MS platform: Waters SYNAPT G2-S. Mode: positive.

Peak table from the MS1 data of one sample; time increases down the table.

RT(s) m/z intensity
694 133.064 3.1e2
694 460.181 3.0e2
695 421.225 5.6e2
695 1007.344 4.4e2
695 579.539 4.2e2
695 281.249 3.8e2
695 357.240 2.5e2
696 515.347 4.7e2
696 285.289 3.3e2
696 413.263 2.9e2
697 539.354 2.8e2
698 105.034 3.8e2
698 1042.340 3.1e2
698 98.984 2.9e2
698 1034.384 3.8e2
698 305.302 3.3e2
698 495.252 2.6e2
698 359.241 2.4e2
698 149.024 2.4e2
698 385.065 5.4e2
698 343.296 4.5e2
698 461.322 2.7e2
698 383.330 3.2e2
698 320.291 2.9e2
698 629.550 2.5e2
698 1131.780 2.4e2
699 366.281 2.9e2
699 1021.381 5.0e2
699 371.329 3.9e2
699 355.153 2.4e2
699 461.179 5.3e2
699 1042.353 3.9e2
699 655.563 2.7e2
699 103.076 2.7e2
699 766.665 2.6e2
699 140.003 2.3e2
699 1022.371 5.4e2
699 421.332 4.6e2
699 89.060 3.7e2
699 475.152 2.4e2
700 580.541 3.1e2
700 342.269 2.9e2
700 445.224 4.1e2
700 327.077 3.6e2
700 487.237 3.1e2
700 604.609 2.9e2
700 769.120 2.8e2
700 539.343 2.4e2
700 327.232 4.1e2
700 411.302 4.1e2
700 371.163 3.4e2
700 350.253 3.4e2
700 320.288 2.7e2
700 325.211 2.7e2
701 187.145 3.0e2
701 1030.349 5.5e2
701 305.303 2.4e2
701 515.342 2.3e2
701 301.285 5.0e2
701 369.243 3.0e2
701 1021.356 2.9e2
701 444.209 2.5e2
701 415.321 2.4e2
701 403.318 3.5e2
702 244.228 3.4e2
702 519.176 3.0e2
702 488.233 3.0e2
702 269.267 2.7e2
702 607.554 3.5e2
702 399.177 3.2e2
702 465.255 2.5e2
702 443.209 5.4e2
702 195.123 4.2e2
702 283.263 3.5e2
703 622.791 5.6e2
703 380.337 4.6e2
703 504.209 5.4e2
703 401.266 3.6e2
703 465.248 3.4e2
703 435.251 3.3e2
703 124.025 2.5e2
703 515.681 3.5e2
703 285.292 3.1e2
703 605.611 2.5e2
703 365.135 2.5e2
703 228.271 3.4e2
703 1007.361 3.2e2
703 1022.386 2.9e2
703 769.127 2.4e2
704 381.252 4.5e2
704 409.284 3.8e2
704 622.800 3.4e2
704 321.240 2.4e2
704 604.604 5.6e2
704 579.526 5.2e2
704 519.183 3.4e2
704 342.270 3.3e2
704 524.305 5.5e2
704 766.649 3.5e2
704 175.134 2.5e2
704 366.283 2.5e2
704 539.278 4.0e2
704 437.318 3.2e2
704 171.149 2.6e2
705 111.092 4.2e2
705 359.241 2.5e2
706 290.087 2.6e2
706 516.185 2.4e2
706 301.287 5.3e2
706 928.712 2.9e2
706 1042.354 2.8e2
706 551.291 2.7e2
706 228.268 2.4e2
706 452.394 3.3e2
706 563.206 3.3e2
706 790.572 3.1e2
706 595.317 4.3e2
706 532.265 3.6e2
706 369.243 3.4e2
706 730.930 3.1e2
706 297.297 3.0e2
707 445.293 5.5e2
707 301.283 4.2e2
707 630.618 4.0e2
707 230.093 2.6e2
707 350.254 3.0e2
707 473.399 2.8e2
707 183.195 2.4e2
707 622.792 4.3e2
707 422.345 4.3e2
707 559.372 3.6e2
707 327.234 3.1e2
707 1007.359 3.0e2
707 177.113 2.3e2
708 604.598 5.1e2
708 400.362 2.4e2
708 505.205 2.4e2
708 517.699 4.8e2
708 386.298 3.5e2
708 285.335 2.9e2
708 519.177 2.4e2
708 569.305 2.3e2
708 457.293 4.5e2
709 281.246 2.9e2
709 929.724 2.7e2
709 515.347 2.4e2
710 612.356 4.5e2
710 1068.647 2.7e2
710 1024.633 2.6e2
710 791.566 2.4e2
711 576.285 4.4e2
711 140.002 3.3e2
711 457.285 2.8e2
711 611.364 2.7e2
711 504.183 4.7e2
711 1022.367 3.8e2
711 605.605 3.6e2
711 471.324 3.4e2
711 489.315 3.0e2
711 569.335 2.5e2
711 508.002 2.4e2
711 790.555 4.5e2
711 399.182 3.5e2
711 768.111 3.4e2
711 372.347 2.6e2
711 1024.615 3.5e2
711 603.399 2.6e2
711 595.313 2.6e2
711 559.370 2.5e2
711 532.261 2.5e2
712 1034.377 4.6e2
712 489.318 4.1e2
712 280.264 3.1e2
712 319.225 3.0e2
712 465.392 2.7e2
712 445.286 2.4e2
712 329.316 4.9e2
712 539.347 2.7e2
712 591.265 2.5e2
712 411.305 2.4e2
712 435.249 2.3e2
712 607.558 5.3e2
712 401.269 4.2e2
712 204.087 2.5e2
712 465.250 2.4e2
713 790.556 4.7e2
713 981.597 4.0e2
713 630.616 3.9e2
713 731.434 3.6e2
713 151.040 2.8e2
713 290.088 2.5e2
713 330.254 2.4e2
713 804.485 2.4e2
713 371.328 2.4e2
713 511.183 4.8e2
713 399.359 4.3e2
713 509.415 4.1e2
713 495.390 4.0e2
713 533.344 3.7e2
713 380.340 3.2e2
